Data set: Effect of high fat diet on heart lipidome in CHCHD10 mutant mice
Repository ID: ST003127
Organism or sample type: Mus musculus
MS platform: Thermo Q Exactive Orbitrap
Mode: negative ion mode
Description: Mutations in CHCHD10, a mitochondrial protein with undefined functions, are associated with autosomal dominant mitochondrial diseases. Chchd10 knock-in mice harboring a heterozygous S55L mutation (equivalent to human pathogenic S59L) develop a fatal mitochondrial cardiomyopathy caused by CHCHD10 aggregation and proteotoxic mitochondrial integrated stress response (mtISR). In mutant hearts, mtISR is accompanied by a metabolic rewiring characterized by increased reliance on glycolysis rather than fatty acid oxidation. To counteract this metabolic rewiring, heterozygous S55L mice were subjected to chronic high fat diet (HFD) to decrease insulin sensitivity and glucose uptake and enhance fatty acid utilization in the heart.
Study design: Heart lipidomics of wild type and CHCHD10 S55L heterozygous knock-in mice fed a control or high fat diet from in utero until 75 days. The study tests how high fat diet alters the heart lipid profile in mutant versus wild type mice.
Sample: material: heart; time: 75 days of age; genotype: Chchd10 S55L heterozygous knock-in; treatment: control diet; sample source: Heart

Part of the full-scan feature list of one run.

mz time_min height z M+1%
1514.0564 17.77 1.8e6 1 90
772.5286 17.79 1.0e8 1 51
1546.0619 17.79 1.2e6 1 104
812.5816 17.81 5.2e6 1 55
840.5165 17.81 2.2e6 1 46
786.5654 17.85 4.0e6 1 47
838.5967 17.87 6.5e6 1 49
761.5339 17.87 1.6e6 1 42
875.5650 17.87 7.4e5 1 59
752.5228 17.87 6.1e5 - -
816.5767 17.89 1.4e7 1 51
842.5915 17.89 1.8e6 1 54
913.5810 17.92 1.9e7 1 54
854.5920 17.92 1.7e7 1 53
904.6074 17.92 1.8e6 1 60
878.5921 17.94 1.9e8 1 54
946.5792 17.94 3.2e6 1 51
895.5813 17.94 1.7e6 1 53
887.5650 17.96 8.1e7 1 54
868.5637 17.96 1.9e6 1 52
799.5489 17.96 1.0e6 1 52
1598.1155 17.96 9.6e5 1 93
1582.1183 17.98 8.2e5 1 102
764.5236 18.00 4.3e7 1 48
955.5526 18.00 8.5e5 1 58
1574.1158 18.00 6.0e5 1 98
775.5480 18.02 4.5e6 1 27
673.4811 18.02 1.3e6 1 40
832.5120 18.02 7.0e5 1 57
1543.1470 18.02 6.2e5 1 88
709.5520 18.06 2.1e7 1 41
790.5391 18.08 3.5e7 1 52
708.5459 18.08 1.4e6 - -
858.5273 18.10 9.1e5 1 56
766.5362 18.12 9.8e6 1 47
836.5814 18.13 6.8e6 1 50
788.5812 18.13 2.9e6 1 47
814.5960 18.13 8.1e5 1 46
790.5029 18.15 1.7e6 1 45
752.5234 18.17 7.1e6 1 45
728.5239 18.17 7.6e5 1 46
1446.0336 18.17 6.8e5 1 97
722.5134 18.19 7.3e7 1 45
1456.0749 18.19 1.2e6 1 117
778.5608 18.21 8.0e7 1 46
838.5598 18.21 1.6e7 1 52
1482.0903 18.21 1.8e6 1 94
846.5474 18.21 1.7e6 1 45
760.5289 18.21 1.5e6 1 57
1472.0487 18.21 8.8e5 1 87
862.5978 18.21 6.5e5 - -
748.5287 18.23 5.8e7 1 49
862.5602 18.23 2.1e6 - -
718.5380 18.23 1.1e6 1 37
816.5187 18.23 9.8e5 1 54
1512.1204 18.23 9.6e5 1 82
901.5811 18.23 6.4e5 1 74
592.5287 18.27 5.8e6 1 36
1538.1361 18.27 1.9e6 1 97
1508.1060 18.27 1.8e6 1 100
842.5930 18.27 1.1e6 1 72
863.5651 18.29 2.8e7 1 52
565.5097 18.29 3.2e6 1 33
872.5620 18.29 2.7e6 1 42
794.5455 18.29 2.0e6 1 59
821.5660 18.29 1.9e6 1 44
643.5260 18.29 1.5e6 1 42
1279.0674 18.29 9.3e5 1 69
804.5764 18.31 2.4e8 1 50
775.5975 18.31 2.1e7 1 48
1564.1527 18.31 5.8e6 1 94
744.5553 18.31 2.3e6 1 44
1535.1827 18.31 8.2e5 1 113
1221.7832 18.31 6.8e5 1 70
201.1466 18.31 6.3e5 - -
575.5384 18.33 5.2e7 1 37
1588.1510 18.33 7.1e5 1 102
1558.1208 18.33 6.5e5 1 95
574.5323 18.35 3.3e6 - -
529.5322 18.35 1.7e6 1 47
1590.1662 18.35 1.2e6 1 75
701.5132 18.35 6.5e5 - -
1585.1926 18.36 8.0e5 1 82
553.4952 18.36 7.4e5 1 37
854.5919 18.38 3.5e8 1 53
922.5796 18.38 3.4e6 1 56
844.5635 18.40 2.7e6 1 52
794.5739 18.40 2.3e6 1 58
871.5814 18.40 2.0e6 - -
213.6507 18.40 8.5e5 - -
864.6107 18.40 8.2e5 1 55
838.5977 18.42 2.6e6 1 54
913.5821 18.42 1.5e6 1 62
854.6608 18.42 1.5e6 1 49
880.6070 18.44 2.3e7 1 57
728.5240 18.46 4.1e6 1 49
1321.0788 18.46 1.6e6 1 85
872.5870 18.46 8.3e5 - -
889.5812 18.48 6.7e6 1 60
816.5547 18.48 5.5e6 1 55
1550.1147 18.48 2.4e6 1 78
850.5606 18.48 6.8e5 1 62
790.5397 18.52 4.8e8 1 50
698.5132 18.52 1.1e7 1 45
801.6125 18.52 9.4e6 1 46
750.5444 18.52 9.3e6 1 52
760.5292 18.52 3.4e6 1 48
853.5350 18.52 1.1e6 - -
1547.1541 18.52 1.0e6 1 97
1490.0583 18.52 1.0e6 1 69
791.1264 18.52 6.3e5 1 52
1582.0845 18.54 1.4e7 1 102
858.5263 18.54 4.5e6 1 50
1542.0883 18.54 8.5e5 1 98
788.5455 18.57 1.3e7 1 46
776.5565 18.57 3.8e6 1 44
1576.1315 18.59 1.2e7 1 102
724.5293 18.59 7.1e6 1 49
862.5936 18.63 7.7e5 1 82
1574.1378 18.63 7.4e5 1 71
831.2334 18.63 6.6e5 1 51
1590.1662 18.63 6.2e5 1 85
829.9744 18.65 6.5e5 - -
830.5924 18.67 6.6e8 1 50
770.5697 18.67 5.2e6 1 58
847.5812 18.67 3.2e6 1 45
207.6505 18.67 1.6e6 - -
831.6611 18.67 1.3e6 - -
207.9012 18.67 8.0e5 - -
898.5796 18.69 5.5e6 1 51
820.5638 18.69 5.3e6 1 45
893.6085 18.69 1.0e6 1 43
823.5638 18.69 7.4e5 - -
892.6092 18.75 1.9e6 - -
748.5290 18.77 5.2e7 1 49
1534.1212 18.77 2.6e6 1 109
778.5375 18.77 1.9e6 1 47
700.5287 18.77 8.9e5 1 52
800.5597 18.77 8.0e5 - -
690.5082 18.78 1.5e6 1 38
726.5452 18.78 9.3e5 1 39
1277.8112 18.78 8.6e5 1 73
816.5175 18.80 7.6e5 1 54
754.5415 18.80 7.3e5 1 45
774.5444 18.82 1.3e7 1 57
1261.8152 18.82 1.7e6 1 64
868.6062 18.82 1.1e6 1 54
1502.1164 18.82 8.1e5 1 96
906.6231 18.84 4.9e6 1 51
814.5591 18.84 6.7e5 - -
716.5239 18.86 3.5e7 1 43
1251.7943 18.86 2.1e6 1 74
1516.0757 18.86 8.4e5 1 104
1552.1321 18.88 3.8e6 1 99
829.5345 18.88 1.0e6 - -
864.6125 18.88 7.4e5 1 55
766.5396 18.92 5.3e8 1 49
1534.0848 18.92 2.3e7 1 99
1235.7992 18.92 3.8e6 1 66
1484.0694 18.92 3.2e6 1 71
840.6120 18.92 2.7e6 1 56
1510.0841 18.92 1.8e6 1 91
1558.0812 18.92 1.1e6 1 83
1556.0634 18.92 7.5e5 1 66
880.6072 18.94 4.8e7 1 54
834.5274 18.94 5.4e6 1 44
1560.0974 18.94 2.1e6 1 105
777.6108 18.94 9.1e5 1 57
767.1049 18.94 6.6e5 - -
792.5542 18.96 2.6e7 1 51
736.5303 18.98 1.1e6 1 46
1578.1468 18.99 6.6e6 1 94
915.5971 18.99 2.6e6 1 60
856.6074 19.01 1.3e8 1 52
924.5953 19.01 2.1e6 1 54
762.5696 19.01 1.8e6 1 41
846.5780 19.01 1.1e6 - -
796.5842 19.01 1.1e6 1 41
788.5810 19.05 4.7e6 1 42
873.5986 19.05 1.2e6 1 61
818.5926 19.07 8.3e6 1 51
838.5969 19.07 1.1e6 1 73
789.6134 19.09 3.9e6 1 57
868.6069 19.11 6.0e6 1 56
1554.1463 19.13 2.7e6 1 82
1510.0836 19.13 2.6e6 1 83
864.5760 19.13 6.3e5 - -
770.5602 19.15 1.1e6 - -
742.5399 19.17 3.8e8 1 46
1486.0852 19.17 1.4e7 1 95
810.5271 19.17 5.9e6 1 44
800.5592 19.17 1.5e6 1 45
1528.1299 19.17 1.2e6 1 87
599.5008 19.19 2.6e6 1 40
572.4821 19.19 6.3e5 1 39
582.5104 19.21 9.6e6 1 37
804.5521 19.21 6.4e6 1 43
1518.0896 19.21 5.8e6 1 98
764.5820 19.21 3.7e6 1 44
1494.0899 19.21 2.0e6 1 102
742.5951 19.21 1.1e6 - -
818.5333 19.21 6.6e5 - -
774.5443 19.22 9.6e7 1 50
750.5440 19.22 3.3e7 1 49
815.6299 19.22 1.6e6 1 44
1550.0958 19.22 1.0e6 1 77
1526.0957 19.22 6.8e5 1 83
842.5317 19.26 1.5e6 1 48
790.5967 19.28 4.3e6 1 49
780.5545 19.32 2.6e6 1 50
840.6130 19.32 1.2e6 1 54
915.5996 19.32 6.0e5 - -
882.6230 19.34 2.9e7 1 56
844.6074 19.34 1.8e7 1 51
625.5163 19.34 1.2e6 1 41
950.6095 19.34 7.6e5 1 64
608.5262 19.36 2.9e6 1 38
906.6235 19.36 2.5e6 1 57
818.5697 19.38 3.8e6 1 56
1536.0995 19.38 8.1e5 1 94
856.6073 19.40 2.0e7 1 52
804.5793 19.40 6.3e5 - -
1265.8100 19.42 6.9e5 1 73
855.5507 19.42 6.5e5 - -
792.5551 19.44 1.8e8 1 50
860.5427 19.44 3.5e6 1 59
1586.1151 19.44 3.4e6 1 100
762.5442 19.44 8.2e5 1 54
752.5577 19.45 1.2e7 1 48
1546.1191 19.45 6.4e5 1 98
778.5720 19.47 3.7e6 1 40
1562.1148 19.47 2.1e6 1 90
1249.8150 19.47 1.5e6 1 77
768.5552 19.49 5.4e7 1 48
836.5433 19.49 1.5e6 1 54
891.5972 19.49 1.5e6 1 57
730.5399 19.53 2.4e6 1 48
674.5131 19.55 1.5e6 1 37
816.6117 19.57 8.4e5 1 50
1185.7353 19.59 9.1e6 1 69
780.5548 19.59 8.7e6 1 49
818.5323 19.59 1.5e6 1 40
894.6240 19.59 1.0e6 1 48
750.5447 19.61 6.0e7 1 47
806.5926 19.61 2.2e7 1 50
776.5602 19.61 1.6e7 1 51
700.5289 19.61 1.5e7 1 44
1538.1530 19.63 1.9e6 1 96
870.6225 19.63 1.5e6 - -
1564.1675 19.65 6.7e5 1 114
900.5952 19.67 5.1e6 - -
902.6016 19.67 9.0e5 1 28
1594.1986 19.67 8.4e5 1 91
832.6080 19.68 3.2e8 1 50
822.5799 19.68 3.3e6 1 51
772.5848 19.68 2.7e6 1 42
208.1544 19.68 8.0e5 - -
849.5968 19.70 3.3e6 1 48
901.5985 19.72 2.9e6 - -
1591.2371 19.72 2.3e6 1 99
871.6204 19.72 1.2e6 1 41
908.6375 19.72 1.0e6 1 64
743.6031 19.72 8.4e5 1 62
803.6290 19.74 4.5e7 1 49
584.5267 19.74 6.4e5 1 40
855.6594 19.76 1.2e7 1 52
842.5902 19.76 7.8e5 1 57
702.5447 19.78 2.3e6 1 41
756.5553 19.80 7.2e6 1 46
1582.1775 19.80 1.0e6 1 101
794.5709 19.82 3.9e7 1 48
1211.7505 19.82 1.1e6 1 75
816.5770 19.82 6.4e5 1 42
818.5711 19.84 6.7e6 1 50
788.5614 19.84 9.1e5 1 42
862.5579 19.84 9.1e5 1 60
726.5448 19.86 1.7e7 1 45
829.6449 19.86 1.5e7 1 52
768.5552 19.86 1.4e7 1 47
779.5792 19.86 2.4e6 1 22
764.5595 19.86 7.9e5 1 46
836.5431 19.88 6.0e5 1 55
649.5141 19.90 2.8e6 1 40
897.6341 19.90 6.7e5 - -
581.5265 19.91 4.8e7 1 38
858.6230 19.93 3.4e7 1 54
598.5166 19.93 1.4e7 1 39
571.4978 19.93 3.6e6 1 37
1279.8262 19.93 7.9e5 1 75
926.6110 19.95 1.7e6 1 50
1263.8311 19.95 1.3e6 1 82
875.6134 19.95 1.1e6 1 52
848.5952 19.95 6.3e5 - -
802.5766 19.97 1.4e6 1 52
776.5603 20.03 2.2e7 1 50
806.5683 20.03 3.2e6 1 51
844.5479 20.03 1.2e6 1 55
718.5399 20.05 5.2e6 1 43
782.5709 20.05 9.4e5 1 52
729.5644 20.05 9.3e5 1 24
744.5557 20.13 1.0e8 1 46
812.5430 20.13 4.4e6 1 45
1490.1169 20.13 2.3e6 1 99
807.5487 20.13 8.0e5 1 50
752.5598 20.17 5.4e6 1 48
908.6391 20.17 1.0e6 1 51
875.6860 20.17 8.6e5 1 58
829.5339 20.17 7.8e5 1 47
764.5602 20.18 6.7e5 1 46
805.6444 20.22 1.3e6 1 49
884.6394 20.24 3.4e6 1 59
846.6235 20.26 7.7e6 1 51
800.6267 20.28 2.4e6 1 52
790.5989 20.28 9.1e5 1 45
1187.7514 20.30 4.5e6 1 68
817.6458 20.32 1.0e7 1 50
828.5928 20.32 7.1e5 1 60
770.5714 20.34 1.3e7 1 48
754.5764 20.34 1.5e6 1 46
838.5594 20.34 9.7e5 1 47
808.5869 20.36 7.5e5 1 43
802.5765 20.40 8.6e6 1 50
1213.7673 20.40 7.1e5 1 75
778.5764 20.42 1.8e7 1 50
843.6606 20.42 8.3e6 1 51
792.6133 20.42 1.7e6 1 50
846.5639 20.42 1.3e6 1 51
872.6401 20.42 6.5e5 - -
911.6510 20.44 9.4e5 1 45
818.6295 20.48 6.6e5 1 62
910.6556 20.48 6.4e5 - -
610.5422 20.50 9.2e6 1 41
627.5324 20.52 8.5e6 1 40
600.5136 20.52 2.8e6 1 41
820.5874 20.56 2.5e6 1 52
780.5913 20.59 4.3e6 1 51
636.5577 20.63 1.2e7 1 43
653.5480 20.63 8.7e6 1 43
626.5291 20.63 2.8e6 - -
796.5866 20.63 2.6e6 1 53
758.5711 20.65 2.6e6 1 45
804.5923 20.65 1.7e6 1 53
990.7108 20.65 6.1e5 1 64
857.6759 20.71 5.4e7 1 54
728.5605 20.71 8.8e6 1 46
778.5761 20.71 7.5e6 1 49
925.6635 20.71 3.5e6 1 55
874.6653 20.71 2.9e6 1 49
702.5449 20.71 2.5e6 1 42
847.6472 20.71 1.3e6 - -
928.6270 20.71 6.5e5 1 58
860.6393 20.73 1.1e7 1 53
834.6239 20.73 5.2e6 1 50
797.6488 20.73 8.0e5 1 66
1189.7672 20.77 1.3e6 1 65
831.6609 20.83 5.1e7 1 53
821.6323 20.83 1.3e6 1 55
771.6334 20.83 9.6e5 1 52
844.6082 20.83 6.2e5 1 53
899.6478 20.85 3.7e6 1 51
848.6503 20.85 3.2e6 1 52
730.5738 20.87 1.7e6 1 46
754.5765 20.92 2.2e6 1 45
886.6551 20.92 1.0e6 1 55
641.5481 21.04 1.4e6 1 42
624.5579 21.06 1.8e6 1 43
804.5929 21.06 1.0e6 1 52
756.5905 21.08 6.6e5 1 47
746.5713 21.10 3.5e6 1 50
609.5580 21.12 3.7e7 1 42
772.5868 21.12 5.6e6 1 48
677.5455 21.12 2.0e6 1 46
860.6941 21.12 1.2e6 1 24
723.5358 21.12 6.3e5 1 59
840.5750 21.12 6.3e5 1 59
626.5480 21.14 2.3e7 1 41
599.5296 21.14 5.7e6 1 41
650.5733 21.16 1.4e6 1 48
854.6735 21.18 2.1e6 1 60
780.5919 21.18 1.4e6 1 50
667.5636 21.18 8.5e5 1 43
871.6630 21.18 6.8e5 1 53
833.6761 21.24 1.6e6 1 49
828.6586 21.28 3.5e6 1 54
845.6772 21.30 2.0e7 1 52
913.6643 21.30 2.4e6 1 54
818.6297 21.30 7.8e5 1 51
862.6663 21.32 2.3e6 1 54
835.6490 21.34 1.1e6 1 50
806.6089 21.38 1.0e6 1 53
820.6458 21.40 6.3e5 1 50
655.5637 21.54 1.1e7 1 42
707.5946 21.54 6.8e6 1 46
628.5449 21.54 4.3e6 1 40
638.5735 21.56 1.9e7 1 44
690.6046 21.56 1.1e7 1 47
680.5761 21.56 2.4e6 - -
756.5918 21.59 1.4e6 1 46
888.6707 21.61 6.4e5 1 61
664.5891 21.63 1.2e7 1 46
